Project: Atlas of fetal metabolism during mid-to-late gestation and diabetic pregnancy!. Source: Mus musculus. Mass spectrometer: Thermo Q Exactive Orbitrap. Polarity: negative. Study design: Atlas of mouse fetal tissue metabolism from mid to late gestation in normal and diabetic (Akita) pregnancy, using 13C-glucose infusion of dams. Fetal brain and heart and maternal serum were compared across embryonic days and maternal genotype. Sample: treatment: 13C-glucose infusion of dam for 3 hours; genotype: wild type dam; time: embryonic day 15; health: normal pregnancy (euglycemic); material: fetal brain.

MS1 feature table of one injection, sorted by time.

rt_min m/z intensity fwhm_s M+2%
9.38 565.0460 3.2e6 22 28
9.38 568.0560 9.0e5 22 -
9.38 571.0661 6.3e5 22 7
9.38 415.0355 2.9e5 22 -
9.43 404.0129 3.8e6 19 3
9.43 293.9685 3.4e5 22 -
9.43 282.0196 2.6e5 19 -
9.49 195.9910 8.8e6 22 4
9.49 96.9682 5.4e6 16 -
9.49 124.0060 2.2e6 22 4
9.49 152.0009 1.4e6 22 4
9.49 425.0797 5.9e5 19 8
9.54 241.0111 6.0e5 19 -
9.59 505.9868 7.2e6 22 5
9.59 402.9939 4.3e6 19 5
9.59 362.0500 2.1e6 19 3
9.59 527.9557 1.8e6 25 15
9.59 263.4748 1.2e6 25 -
9.59 500.9706 3.0e5 19 -
9.65 241.0587 1.6e6 28 -
9.70 259.0218 4.5e6 19 4
9.70 356.9986 5.0e5 19 6
9.70 265.0420 2.6e5 19 -
9.80 500.0816 4.1e5 13 -
9.86 563.1116 4.7e5 19 11
9.86 511.1036 2.5e5 16 -
9.91 303.0827 1.7e7 22 3
9.91 401.0593 5.6e6 19 4
9.91 285.0722 2.5e6 22 3
9.91 96.9682 2.3e6 36 -
9.91 151.0368 1.5e6 16 -
9.91 489.0750 5.2e5 16 12
9.91 130.0314 4.6e5 16 -
9.91 461.0260 3.8e5 19 -
9.91 325.0644 3.6e5 16 -
9.96 607.1726 1.6e6 16 9
9.96 402.0099 4.8e5 22 -
9.96 184.9843 3.2e5 29 5
10.01 146.0445 5.4e5 19 -
10.01 190.0346 5.1e5 19 -
10.13 289.0672 5.2e5 19 -
10.13 236.0226 4.1e5 20 4
10.18 611.1430 1.1e7 20 10
10.18 305.0681 2.9e6 20 -
10.18 88.9866 7.4e5 10 -
10.18 633.1255 5.6e5 20 -
10.18 709.1187 3.2e5 23 14
10.23 535.0828 3.5e5 16 -
10.34 261.0722 7.3e5 17 -
10.40 96.9587 5.4e6 13 -
10.45 194.9264 1.8e6 13 -
10.45 96.9682 1.2e6 17 -
10.45 270.9249 7.8e5 13 -
10.45 174.9363 6.4e5 13 -
10.45 194.9357 3.0e5 20 -
10.45 98.9545 2.9e5 13 -
10.45 252.9141 2.9e5 13 -
10.45 216.9085 2.7e5 13 -
10.45 118.9407 2.5e5 20 -
10.62 482.9600 1.2e6 21 6
10.62 442.0159 1.1e6 24 4
10.62 504.9282 3.1e5 27 15
10.68 173.0080 7.5e5 21 -
10.68 174.0113 2.7e5 21 -
10.68 175.0148 2.6e5 21 -
10.74 191.0186 1.5e7 31 -
10.74 193.0252 5.9e6 27 -
10.74 192.0220 5.8e6 27 -
10.74 194.0287 1.9e6 31 -
10.74 195.0321 6.8e5 31 -
10.74 111.0074 4.2e5 31 -
10.91 338.9878 3.3e5 30 10
11.08 304.0780 5.8e5 20 -
11.08 182.9599 3.0e5 20 -
11.14 462.0658 3.8e5 20 -
11.14 230.5290 2.7e5 20 -
11.25 94.9793 1.8e6 24 -
11.60 129.0179 5.2e5 21 -
11.60 173.0080 2.7e5 17 -
12.00 166.0531 1.1e6 143 -
12.00 272.8827 4.7e5 44 -
12.06 194.9048 3.0e6 44 -
12.06 116.9272 2.8e6 44 -
12.06 195.9047 4.8e5 44 3
12.06 128.9955 3.6e5 21 -
12.06 117.9273 3.0e5 44 -
12.23 172.9568 1.1e6 79 -
12.29 319.0626 2.9e5 13 -
12.35 145.0969 1.8e6 26 -
12.45 191.0186 1.1e6 36 -
12.45 192.0219 3.8e5 32 -
12.45 193.0254 3.7e5 32 -
12.45 111.0072 3.0e5 9 -
12.50 320.0615 5.6e7 19 3
12.50 302.0511 1.1e7 19 3
12.50 159.5263 4.0e6 19 -
12.50 641.1304 2.0e6 13 10
12.50 240.0506 1.1e6 19 2
12.50 663.1132 9.4e5 19 10
12.50 216.0503 7.1e5 19 -
12.50 419.9867 6.7e5 19 5
12.50 128.9955 3.9e5 49 -
12.50 128.5259 3.6e5 19 -
12.50 146.0444 3.0e5 19 -
12.50 418.0385 2.9e5 22 -
12.50 424.0351 2.7e5 22 -
12.50 110.0232 2.7e5 19 -
12.56 342.0432 1.3e6 32 3
12.67 364.0252 2.8e5 32 -
12.83 194.9048 1.5e6 46 -
12.88 116.9272 1.3e6 77 -
12.99 173.1032 3.7e6 27 1
13.04 195.0852 4.9e5 27 -
13.10 128.9955 3.5e5 97 -
13.21 94.9792 2.0e6 40 -
13.21 172.9568 1.6e6 191 -
13.55 187.1189 4.5e5 27 -
13.72 94.9916 2.6e5 51 -
13.90 238.8910 7.7e5 28 -
14.25 318.8572 5.4e5 25 -
14.55 94.9792 1.8e6 42 -
14.66 94.9916 3.9e5 60 -
14.72 128.9955 3.3e5 164 -
14.78 182.9630 1.4e7 102 -
15.14 166.0531 1.0e6 293 -
15.19 94.9792 1.8e6 21 -
15.60 75.0073 2.6e5 70 -
15.78 94.9792 1.7e6 28 -
16.24 328.9242 2.6e5 220 -
16.30 94.9793 1.7e6 14 -
16.70 94.9916 6.1e5 55 -
16.70 250.9471 2.8e5 223 -
16.70 172.9691 2.5e5 237 -
16.93 94.9792 1.7e6 21 -
17.22 122.9662 3.0e5 48 -
17.28 94.9916 6.5e5 28 -
17.44 128.9955 3.1e5 24 -
17.51 94.9916 6.4e5 24 -
17.56 166.0531 9.1e5 34 -
17.85 100.9842 1.8e6 38 -
18.07 94.9916 5.8e5 41 -
18.19 367.8810 8.1e5 24 -
18.19 612.7947 5.9e5 24 2
18.19 440.8592 4.8e5 31 7
18.19 506.8304 4.1e5 31 -
18.25 140.9767 2.8e6 17 1
18.25 400.8668 2.0e6 31 2
18.25 347.8848 8.5e5 31 -
18.25 824.7233 4.5e5 24 5
18.25 718.7591 3.2e5 24 -
18.25 665.7768 2.5e5 20 -
18.30 122.9661 9.5e6 24 1
18.30 188.9381 5.5e6 24 1
18.30 166.9561 3.6e6 24 1
18.30 184.9665 3.2e6 24 1
18.30 228.9309 3.2e6 24 1
18.30 144.9741 2.5e6 38 1
18.30 206.9488 1.7e6 24 2
18.30 294.9028 1.6e6 31 2
18.30 162.9588 1.6e6 24 -
18.30 334.8953 1.3e6 34 2
18.30 312.9135 4.9e5 34 -
18.30 171.9591 3.8e5 21 -
18.30 272.9211 3.3e5 27 -
18.30 80.0103 3.2e5 31 -
18.30 75.0073 2.7e5 131 -
18.36 116.9581 4.7e5 10 -
18.42 128.9955 3.4e5 141 -
18.42 408.8537 2.6e5 17 -
18.42 355.8719 2.4e5 14 -
18.47 416.8408 6.4e5 14 -
18.47 310.8768 5.6e5 18 -
18.47 350.8691 4.0e5 14 -
18.53 244.9050 8.6e5 18 -
18.53 432.8145 3.5e5 14 -
18.53 366.8429 2.5e5 14 -
18.59 204.9122 2.3e6 24 7
18.59 326.8506 3.8e5 14 -
18.65 94.9792 1.8e6 76 -
18.65 260.8791 7.2e5 35 -
18.65 304.8688 2.5e5 28 -
18.71 154.9141 5.0e6 13 -
18.71 138.9401 4.5e6 38 6
18.71 182.9302 2.7e6 38 7
18.71 200.9407 1.1e6 38 8
18.71 156.9507 6.9e5 38 -
18.71 342.8244 3.7e5 31 -
18.82 72.9683 7.3e6 17 -
18.82 220.8862 4.8e6 31 13
18.82 276.8529 1.1e6 31 24
18.82 320.8425 8.5e5 31 22
18.82 116.9552 4.5e5 24 -
18.82 282.8869 3.4e5 31 -
18.82 116.9243 2.8e5 41 -
18.82 116.9440 2.7e5 27 -
18.88 116.9581 3.0e7 34 7
18.88 160.9481 1.2e7 38 7
18.88 198.9041 9.6e6 27 14
18.88 236.8603 8.7e6 24 21
18.88 154.9141 6.6e6 18 13
